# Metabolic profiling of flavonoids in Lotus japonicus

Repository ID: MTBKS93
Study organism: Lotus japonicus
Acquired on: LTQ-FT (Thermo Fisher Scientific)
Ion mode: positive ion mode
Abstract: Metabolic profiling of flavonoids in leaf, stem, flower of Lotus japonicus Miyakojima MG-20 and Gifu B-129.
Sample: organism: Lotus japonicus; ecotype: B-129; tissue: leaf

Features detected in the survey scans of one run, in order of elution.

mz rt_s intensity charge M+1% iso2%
1161.086 2308 9.0e3 - - -
1015.951 2308 8.0e3 - - -
709.253 2309 1.3e4 - - -
377.041 2309 8.1e3 - - -
1016.076 2310 1.3e4 - - -
930.483 2310 1.2e4 1 44 -
903.403 2310 8.7e3 - - -
235.180 2311 2.2e4 1 19 -
1417.496 2311 1.8e4 1 79 32
985.391 2311 1.3e4 1 53 26
308.001 2312 2.1e4 - - -
1124.637 2312 1.3e4 - - -
536.234 2312 1.2e4 1 20 -
709.754 2312 1.2e4 - - -
519.207 2312 9.8e3 - - -
1160.799 2312 9.8e3 - - -
1399.486 2312 7.8e3 1 58 -
541.189 2312 7.6e3 - - -
1023.333 2313 1.7e4 1 41 -
699.228 2313 1.1e4 - - -
930.984 2313 1.1e4 - - -
903.291 2313 1.0e4 - - -
1016.327 2314 8.4e3 - - -
1355.105 2315 8.3e3 - - -
1354.904 2316 9.8e3 - - -
1016.201 2316 7.9e3 - - -
987.333 2316 7.7e3 - - -
423.597 2317 1.3e4 - - -
575.260 2317 1.1e4 1 40 -
423.660 2318 9.0e3 - - -
753.173 2319 1.9e4 - - -
1129.756 2320 1.2e4 - - -
967.901 2320 1.2e4 - - -
968.793 2320 1.1e4 - - -
483.968 2320 7.7e3 - - -
249.206 2321 2.1e4 1 17 -
847.820 2321 1.4e4 - - -
442.145 2321 1.0e4 2 46 -
1354.704 2321 1.0e4 - - -
235.180 2322 2.7e4 - - -
846.692 2322 2.5e4 - - -
753.061 2322 2.3e4 - - -
442.141 2322 1.7e4 2 27 -
452.176 2322 9.1e3 - - -
968.187 2323 8.6e3 - - -
1354.504 2323 8.6e3 - - -
1128.753 2324 2.3e4 2 145 -
652.281 2324 1.9e4 1 41 -
423.535 2324 1.5e4 - - -
752.950 2324 1.3e4 - - -
423.537 2324 1.0e4 - - -
752.838 2324 9.5e3 - - -
459.223 2325 2.2e4 1 24 -
875.260 2326 2.8e4 1 51 -
423.472 2326 1.1e4 - - -
967.757 2326 9.2e3 - - -
1128.585 2326 9.0e3 - - -
405.209 2326 8.2e3 - - -
847.168 2327 1.7e4 - - -
967.504 2327 1.6e4 - - -
753.284 2327 1.4e4 - - -
753.396 2327 1.1e4 - - -
968.044 2327 1.1e4 - - -
897.242 2327 7.9e3 1 72 -
847.695 2328 2.8e4 - - -
1129.421 2328 2.7e4 - - -
939.312 2328 2.3e4 1 53 -
729.275 2328 2.1e4 1 35 -
453.173 2328 1.4e4 - - -
721.216 2328 1.1e4 1 41 -
769.268 2328 1.1e4 1 48 -
961.295 2328 8.6e3 1 45 -
1129.925 2328 8.4e3 - - -
626.243 2328 7.7e3 - - -
333.649 2329 2.1e4 2 28 -
764.312 2329 1.4e4 - - -
333.646 2329 9.8e3 2 39 -
633.184 2329 7.8e3 - - -
729.211 2330 1.2e4 1 38 51
308.001 2331 1.9e4 - - -
290.048 2331 7.8e3 - - -
1007.338 2332 2.4e4 1 42 18
294.594 2332 1.8e4 2 32 -
294.593 2332 9.1e3 - - -
895.101 2333 2.5e4 1 41 -
743.165 2333 2.1e4 2 68 -
623.037 2333 1.6e4 1 27 -
1159.187 2333 1.5e4 1 49 -
885.145 2333 1.4e4 1 49 -
894.092 2333 1.2e4 - - -
1235.377 2333 1.1e4 1 59 -
584.109 2333 9.1e3 - - -
600.074 2333 8.9e3 - - -
941.179 2333 8.4e3 1 57 -
690.369 2333 8.2e3 - - -
827.273 2334 1.5e4 1 44 -
314.592 2334 1.3e4 2 32 -
603.137 2334 1.0e4 2 66 -
925.206 2334 9.3e3 - - -
379.038 2334 8.0e3 - - -
1149.305 2334 8.0e3 - - -
589.171 2334 7.9e3 - - -
294.596 2335 2.7e4 2 21 -
312.115 2335 2.4e4 2 21 -
822.318 2335 1.5e4 - - -
312.112 2335 1.0e4 2 62 -
1230.423 2335 9.5e3 - - -
1054.388 2335 9.3e3 - - -
1290.443 2335 8.7e3 - - -
386.003 2335 8.2e3 - - -
1054.532 2335 8.2e3 - - -
1166.332 2335 7.6e3 - - -
308.001 2336 2.2e4 - - -
581.100 2336 2.0e4 2 42 -
578.150 2336 1.6e4 1 24 -
645.158 2336 1.5e4 1 34 -
343.174 2336 1.2e4 1 34 -
303.047 2336 8.2e3 - - -
295.098 2336 8.1e3 - - -
1147.383 2337 1.3e4 1 56 -
1142.427 2337 1.2e4 1 61 -
1069.513 2337 9.8e3 - - -
699.168 2338 2.1e4 2 84 -
271.188 2338 1.6e4 - - -
541.171 2338 1.3e4 - - -
561.252 2338 8.8e3 - - -
1054.433 2339 2.0e4 1 54 -
259.604 2339 1.4e4 2 29 -
678.209 2339 1.1e4 - - -
1059.388 2340 1.4e4 - - -
865.173 2340 1.1e4 - - -
838.215 2340 9.5e3 - - -
235.180 2341 2.2e4 - - -
854.188 2341 1.8e4 1 34 -
1070.015 2341 1.0e4 - - -
538.181 2341 8.1e3 - - -
343.175 2342 1.9e4 - - -
1217.411 2342 1.1e4 1 47 -
1091.325 2342 8.3e3 - - -
541.179 2343 2.4e4 - - -
837.212 2343 2.4e4 - - -
616.281 2343 1.7e4 - - -
268.117 2343 1.5e4 2 24 -
270.595 2343 1.2e4 2 26 -
894.964 2343 1.1e4 2 90 -
557.163 2343 1.0e4 - - -
463.138 2343 9.2e3 2 48 -
621.237 2343 8.6e3 - - -
259.602 2343 7.9e3 - - -
309.998 2344 2.3e4 - - -
801.223 2344 1.2e4 1 34 -
599.254 2344 1.1e4 - - -
433.113 2344 9.8e3 - - -
874.593 2344 9.3e3 - - -
626.168 2344 7.5e3 - - -
853.250 2345 2.0e4 1 38 -
426.639 2345 1.2e4 2 26 -
335.146 2345 8.0e3 - - -
707.184 2345 7.8e3 - - -
317.629 2347 7.8e3 2 40 -
271.188 2348 2.6e4 - - -
317.628 2348 7.5e3 2 42 -
689.174 2349 2.2e4 1 29 -
697.168 2349 1.7e4 - - -
673.202 2349 1.6e4 - - -
878.307 2349 1.1e4 - - -
631.199 2349 7.5e3 - - -
326.141 2350 2.1e4 2 28 -
373.222 2350 2.0e4 1 27 -
328.619 2350 1.1e4 - - -
326.138 2350 9.3e3 2 62 -
395.204 2351 2.0e4 1 20 -
308.000 2353 2.1e4 - - -
778.710 2353 1.7e4 - - -
757.192 2353 9.1e3 - - -
779.011 2353 7.7e3 - - -
235.180 2354 2.2e4 - - -
1012.710 2354 1.2e4 - - -
973.136 2354 7.5e3 - - -
865.122 2355 1.2e4 - - -
799.719 2355 9.6e3 - - -
1012.576 2356 1.6e4 - - -
759.734 2356 9.2e3 - - -
440.068 2357 2.6e4 - - -
929.365 2357 2.3e4 1 47 -
309.998 2357 2.3e4 - - -
778.910 2357 1.9e4 - - -
893.566 2357 1.3e4 - - -
1012.509 2357 1.3e4 - - -
1012.308 2357 9.9e3 3 196 -
304.642 2357 9.3e3 2 59 -
581.121 2357 7.8e3 - - -
949.290 2358 2.6e4 - - -
384.006 2358 1.8e4 - - -
778.610 2358 1.7e4 - - -
417.038 2358 1.7e4 1 24 -
759.584 2358 1.6e4 - - -
303.047 2358 1.5e4 - - -
1084.975 2358 1.5e4 - - -
865.010 2358 1.5e4 - - -
611.287 2358 1.3e4 - - -
911.355 2358 1.2e4 1 40 -
949.165 2358 1.1e4 2 66 -
729.211 2358 1.1e4 - - -
863.151 2358 9.4e3 - - -
554.187 2358 9.3e3 - - -
689.262 2358 8.7e3 - - -
949.415 2358 1.7e4 - - -
799.509 2358 1.6e4 - - -
298.092 2358 1.6e4 - - -
893.450 2358 1.3e4 - - -
376.011 2358 1.1e4 - - -
759.684 2358 9.8e3 - - -
1084.830 2358 9.0e3 - - -
973.386 2358 8.3e3 - - -
973.011 2359 1.7e4 - - -
799.615 2359 1.6e4 - - -
333.649 2359 1.5e4 2 32 -
949.791 2359 1.4e4 - - -
864.897 2359 1.4e4 3 90 -
1084.758 2359 1.3e4 - - -
1085.115 2359 1.0e4 - - -
562.213 2359 9.5e3 - - -
311.995 2359 9.4e3 - - -
290.049 2359 9.2e3 - - -
333.646 2359 8.3e3 2 69 -
865.456 2359 8.1e3 - - -
865.276 2360 2.7e4 1 37 -
989.494 2360 1.8e4 1 60 -
843.926 2360 1.7e4 - - -
303.047 2360 1.4e4 - - -
949.228 2360 1.3e4 - - -
879.102 2360 9.7e3 1 36 -
843.814 2360 9.4e3 2 69 -
759.835 2360 7.6e3 - - -
623.037 2361 2.4e4 1 39 56
858.208 2361 1.8e4 1 33 -
298.092 2361 1.5e4 - - -
427.102 2361 1.3e4 - - -
885.145 2361 1.2e4 1 43 -
583.093 2361 9.3e3 - - -
578.138 2361 9.1e3 - - -
1085.045 2361 7.7e3 - - -
949.353 2362 1.9e4 - - -
844.037 2362 1.8e4 - - -
540.612 2362 1.5e4 - - -
843.982 2362 1.4e4 - - -
893.569 2362 1.2e4 - - -
1084.902 2362 1.1e4 - - -
556.192 2362 1.0e4 - - -
627.033 2362 8.5e3 - - -
609.267 2363 2.3e4 - - -
778.811 2363 1.7e4 - - -
440.570 2363 1.5e4 - - -
841.350 2363 1.4e4 1 59 -
949.541 2363 1.1e4 - - -
893.686 2363 1.1e4 - - -
799.562 2363 9.5e3 - - -
894.092 2363 8.8e3 - - -
778.510 2363 8.4e3 - - -
973.262 2363 8.1e3 - - -
1012.843 2363 7.9e3 - - -
497.199 2364 2.4e4 1 23 -
536.253 2364 1.6e4 1 20 28
1012.443 2364 1.4e4 - - -
492.244 2364 1.2e4 - - -
733.158 2364 1.1e4 - - -
386.002 2364 1.0e4 - - -
759.785 2364 1.0e4 - - -
1012.909 2364 1.0e4 - - -
1012.375 2364 7.8e3 3 105 -
308.000 2365 2.4e4 1 17 97
769.267 2365 2.0e4 1 39 -
893.627 2365 1.5e4 - - -
893.745 2365 1.4e4 - - -
778.610 2365 1.3e4 - - -
723.557 2365 1.1e4 - - -
1012.776 2365 1.1e4 - - -
303.048 2365 9.4e3 - - -
377.041 2365 8.3e3 - - -
729.275 2366 2.4e4 1 50 -
893.509 2366 1.8e4 - - -
949.478 2367 1.7e4 - - -
304.641 2367 1.3e4 - - -
812.990 2367 1.2e4 - - -
373.183 2367 7.5e3 - - -
814.987 2368 2.8e4 1 34 100
271.188 2368 2.3e4 - - -
764.312 2368 1.7e4 1 43 -
818.981 2368 1.6e4 - - -
799.667 2368 1.5e4 - - -
605.088 2368 1.3e4 - - -
759.733 2368 1.0e4 - - -
949.289 2369 1.6e4 - - -
1091.563 2369 9.3e3 1 78 -
865.344 2369 8.8e3 - - -
799.930 2369 8.2e3 - - -
1107.557 2369 7.9e3 1 52 -
959.520 2370 2.2e4 1 51 22
1275.596 2370 1.9e4 1 65 26
844.037 2370 1.4e4 - - -
711.391 2370 9.1e3 - - -
1253.558 2370 7.7e3 1 59 21
235.180 2371 2.6e4 1 22 -
309.998 2371 2.3e4 1 18 -
877.391 2372 8.4e3 1 37 -
918.331 2372 7.8e3 - - -
878.306 2373 1.2e4 1 41 -
909.328 2373 8.1e3 - - -
883.262 2373 7.6e3 - - -
249.206 2376 1.9e4 - - -
909.185 2376 8.9e3 - - -
799.560 2376 7.9e3 - - -
877.273 2378 2.6e4 1 39 13
729.282 2378 1.3e4 1 28 -
308.000 2379 2.2e4 - - -
616.281 2379 1.1e4 1 29 -
1007.337 2379 8.8e3 - - -
599.254 2380 8.4e3 1 33 -
909.042 2381 7.7e3 - - -
309.997 2382 2.1e4 - - -
624.228 2386 1.2e4 - - -
893.183 2386 1.1e4 1 51 54
424.149 2386 1.1e4 2 46 -
304.641 2386 9.3e3 - - -
249.206 2387 1.8e4 1 17 -
885.189 2387 1.2e4 1 41 23
813.259 2387 9.2e3 1 32 -
235.180 2388 2.7e4 - - -
308.000 2390 2.0e4 - - -
453.175 2390 1.2e4 - - -
589.191 2390 8.2e3 - - -
309.998 2392 2.0e4 - - -
304.640 2392 9.8e3 - - -
249.206 2394 2.0e4 - - -
311.995 2395 8.8e3 - - -
308.001 2400 2.2e4 - - -
700.244 2400 1.0e4 1 32 -
1020.508 2401 1.5e4 2 91 -
628.289 2401 1.2e4 - - -
324.634 2401 1.1e4 2 40 -
671.250 2401 1.1e4 1 32 -
680.197 2401 9.4e3 - - -
322.157 2402 1.0e4 2 32 -
447.222 2404 2.3e4 1 23 -
681.205 2404 2.3e4 1 29 -
665.233 2404 2.2e4 1 36 14
689.199 2404 2.1e4 1 35 58
309.998 2404 2.0e4 - - -
285.169 2404 1.3e4 - - -
1009.481 2404 1.2e4 2 92 -
504.760 2404 7.9e3 2 48 -
333.120 2404 7.7e3 - - -
393.115 2404 1.8e4 - - -
324.635 2404 1.4e4 2 32 -
465.233 2404 1.2e4 - - -
322.156 2404 1.1e4 2 32 -
693.194 2404 7.7e3 - - -
324.631 2404 7.7e3 2 59 -
235.180 2405 2.6e4 - - -
249.206 2406 2.0e4 1 14 -
514.218 2406 9.1e3 - - -
975.301 2406 8.7e3 - - -
304.641 2407 1.0e4 2 44 -
424.149 2407 1.0e4 2 32 -
405.208 2407 9.0e3 2 29 -
813.260 2407 8.3e3 - - -
311.995 2407 7.7e3 - - -
405.459 2407 7.5e3 - - -
609.267 2408 1.9e4 - - -
607.202 2408 9.5e3 - - -
1179.286 2409 9.8e3 1 63 -
885.189 2409 7.8e3 1 41 -
498.656 2410 2.8e4 2 48 -
675.064 2410 1.3e4 - - -
498.649 2410 1.2e4 2 42 -
640.118 2410 1.1e4 2 56 -
309.997 2412 1.8e4 - - -
969.160 2412 1.3e4 - - -
563.176 2414 1.2e4 1 31 -
1042.600 2414 1.1e4 - - -
485.084 2414 1.1e4 - - -
1117.142 2414 9.7e3 - - -
977.312 2414 9.3e3 - - -
1117.000 2414 9.2e3 - - -
1042.466 2414 9.2e3 3 114 -
977.627 2414 9.0e3 - - -
643.127 2415 1.2e4 - - -
624.395 2415 1.0e4 - - -
970.164 2415 8.4e3 - - -
977.438 2416 1.6e4 - - -
414.016 2416 1.2e4 1 22 54
577.204 2416 1.2e4 1 31 -
919.941 2416 1.2e4 - - -
1202.999 2416 7.9e3 - - -
977.500 2418 1.3e4 - - -
1303.164 2419 9.4e3 - - -
977.563 2419 1.1e4 - - -
1116.857 2419 7.8e3 - - -
311.995 2419 7.5e3 - - -
